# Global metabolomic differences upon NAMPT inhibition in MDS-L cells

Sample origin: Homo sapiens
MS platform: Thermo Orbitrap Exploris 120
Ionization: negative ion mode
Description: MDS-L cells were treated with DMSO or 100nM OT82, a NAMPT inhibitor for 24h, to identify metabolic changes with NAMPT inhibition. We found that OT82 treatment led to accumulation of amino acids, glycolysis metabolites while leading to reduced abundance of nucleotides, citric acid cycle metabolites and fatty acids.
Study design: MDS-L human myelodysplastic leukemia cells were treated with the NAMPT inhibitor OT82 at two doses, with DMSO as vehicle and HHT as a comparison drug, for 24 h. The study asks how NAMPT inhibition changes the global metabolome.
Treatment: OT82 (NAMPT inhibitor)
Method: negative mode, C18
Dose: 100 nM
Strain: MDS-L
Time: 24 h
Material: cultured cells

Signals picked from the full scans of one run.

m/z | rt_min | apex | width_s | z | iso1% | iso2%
339.327 | 2.91 | 6.3e4 | 5 | - | - | -
180.957 | 2.91 | 4.6e4 | 10 | - | - | -
173.118 | 2.91 | 4.3e4 | 9 | - | - | -
366.222 | 2.91 | 3.4e4 | 4 | - | - | -
287.150 | 2.91 | 3.1e4 | 2 | - | - | -
122.025 | 2.91 | 3.0e4 | 4 | - | - | -
268.236 | 2.91 | 3.0e4 | 2 | - | - | -
116.912 | 2.91 | 3.0e4 | 3 | - | - | -
134.047 | 2.91 | 2.7e4 | 4 | - | - | -
225.113 | 2.91 | 2.5e4 | 5 | - | - | -
220.968 | 2.91 | 2.5e4 | 2 | - | - | -
69.009 | 2.91 | 6.1e4 | 11 | - | - | -
539.326 | 2.91 | 5.2e4 | 12 | - | - | -
536.406 | 2.91 | 4.2e4 | 10 | - | - | -
751.548 | 2.91 | 3.1e4 | 4 | - | - | -
495.318 | 2.91 | 2.5e4 | 5 | - | - | -
381.337 | 2.91 | 6.8e4 | 2 | - | - | -
169.087 | 2.91 | 3.5e4 | 10 | - | - | -
122.024 | 2.91 | 3.4e4 | 9 | - | - | -
171.832 | 2.92 | 4.7e4 | 3 | - | - | -
299.114 | 2.92 | 4.2e4 | 4 | - | - | -
425.364 | 2.92 | 4.0e4 | 2 | - | - | -
237.099 | 2.92 | 3.9e4 | 5 | - | - | -
269.212 | 2.92 | 3.7e4 | 17 | - | - | -
329.161 | 2.92 | 3.3e4 | 3 | - | - | -
516.391 | 2.92 | 1.4e5 | 35 | - | - | -
500.278 | 2.92 | 8.3e4 | 10 | - | - | -
399.097 | 2.92 | 4.6e4 | 1 | - | - | -
655.456 | 2.92 | 4.1e4 | 2 | - | - | -
128.933 | 2.92 | 3.7e4 | 17 | - | - | -
538.387 | 2.92 | 3.4e4 | 6 | - | - | -
451.325 | 2.92 | 3.2e4 | 3 | - | - | -
343.140 | 2.92 | 2.7e4 | 5 | - | - | -
66.018 | 2.93 | 5.7e4 | 4 | - | - | -
249.153 | 2.93 | 3.9e4 | 8 | - | - | -
731.436 | 2.93 | 3.2e4 | 4 | - | - | -
219.087 | 2.93 | 3.0e4 | 3 | - | - | -
159.869 | 2.93 | 2.7e4 | 3 | - | - | -
116.893 | 2.93 | 2.5e4 | 3 | - | - | -
351.203 | 2.93 | 4.5e4 | 6 | - | - | -
73.030 | 2.93 | 3.7e4 | 5 | - | - | -
612.332 | 2.93 | 3.4e4 | 4 | - | - | -
247.082 | 2.93 | 3.3e4 | 2 | - | - | -
403.289 | 2.93 | 3.2e4 | 3 | - | - | -
596.348 | 2.94 | 6.6e4 | 27 | - | - | -
122.976 | 2.94 | 4.0e4 | 28 | - | - | -
654.461 | 2.94 | 3.5e4 | 14 | - | - | -
272.971 | 2.94 | 2.9e4 | 9 | - | - | -
712.988 | 2.94 | 2.6e4 | 2 | - | - | -
99.926 | 2.94 | 2.2e5 | 3 | - | - | -
305.249 | 2.94 | 1.3e5 | 2 | 1 | 26 | -
157.872 | 2.94 | 3.6e4 | 2 | - | - | -
211.988 | 2.94 | 2.9e4 | 5 | - | - | -
95.025 | 2.94 | 2.8e4 | 5 | - | - | -
595.371 | 2.94 | 2.5e4 | 3 | - | - | -
501.282 | 2.95 | 2.9e4 | 2 | - | - | -
331.264 | 2.95 | 2.0e5 | 2 | 1 | 33 | -
365.343 | 2.95 | 9.9e4 | 6 | - | - | -
614.563 | 2.96 | 4.1e4 | 4 | - | - | -
515.281 | 2.96 | 2.9e4 | 2 | - | - | -
445.336 | 2.96 | 2.9e4 | 7 | - | - | -
116.035 | 2.96 | 2.7e4 | 1 | - | - | -
861.550 | 2.96 | 2.7e4 | 4 | - | - | -
99.009 | 2.96 | 2.6e4 | 2 | - | - | -
82.028 | 2.96 | 2.5e4 | 3 | - | - | -
509.261 | 2.96 | 3.4e4 | 5 | - | - | -
257.067 | 2.96 | 3.3e4 | 3 | - | - | -
701.539 | 2.96 | 3.1e4 | 4 | - | - | -
597.529 | 2.97 | 8.7e4 | 2 | 1 | 42 | -
377.300 | 2.97 | 5.3e4 | 3 | - | - | -
185.045 | 2.97 | 4.2e4 | 5 | - | - | -
288.778 | 2.97 | 3.4e4 | 4 | - | - | -
301.166 | 2.97 | 2.7e4 | 3 | - | - | -
349.236 | 2.97 | 3.4e4 | 3 | - | - | -
145.087 | 2.97 | 2.9e4 | 8 | - | - | -
451.291 | 2.98 | 3.1e4 | 2 | - | - | -
397.254 | 2.98 | 2.5e4 | 6 | - | - | -
391.289 | 2.98 | 3.8e4 | 3 | - | - | -
315.109 | 2.98 | 3.4e4 | 2 | - | - | -
145.039 | 2.98 | 3.0e4 | 2 | - | - | -
579.357 | 2.99 | 3.5e4 | 7 | - | - | -
468.281 | 2.99 | 2.6e4 | 2 | - | - | -
138.971 | 2.99 | 2.5e4 | 3 | - | - | -
124.002 | 2.99 | 1.0e5 | 4 | - | - | -
119.035 | 2.99 | 3.1e4 | 6 | - | - | -
116.893 | 2.99 | 2.6e4 | 2 | - | - | -
134.047 | 3.00 | 3.1e4 | 3 | - | - | -
276.058 | 3.00 | 2.8e4 | 7 | - | - | -
321.211 | 3.00 | 4.1e4 | 6 | - | - | -
247.082 | 3.00 | 3.2e4 | 4 | - | - | -
671.298 | 3.00 | 2.8e4 | 5 | - | - | -
279.233 | 3.00 | 2.5e4 | 4 | - | - | -
485.271 | 3.00 | 8.6e4 | 16 | 1 | 37 | -
279.163 | 3.00 | 3.8e4 | 2 | - | - | -
221.067 | 3.00 | 3.7e4 | 5 | - | - | -
473.283 | 3.00 | 3.6e4 | 2 | - | - | -
117.019 | 3.00 | 3.4e4 | 23 | - | - | -
367.215 | 3.00 | 2.7e4 | 3 | - | - | -
311.296 | 3.01 | 1.9e5 | 4 | 1 | 23 | -
520.394 | 3.01 | 9.4e4 | 1 | - | - | -
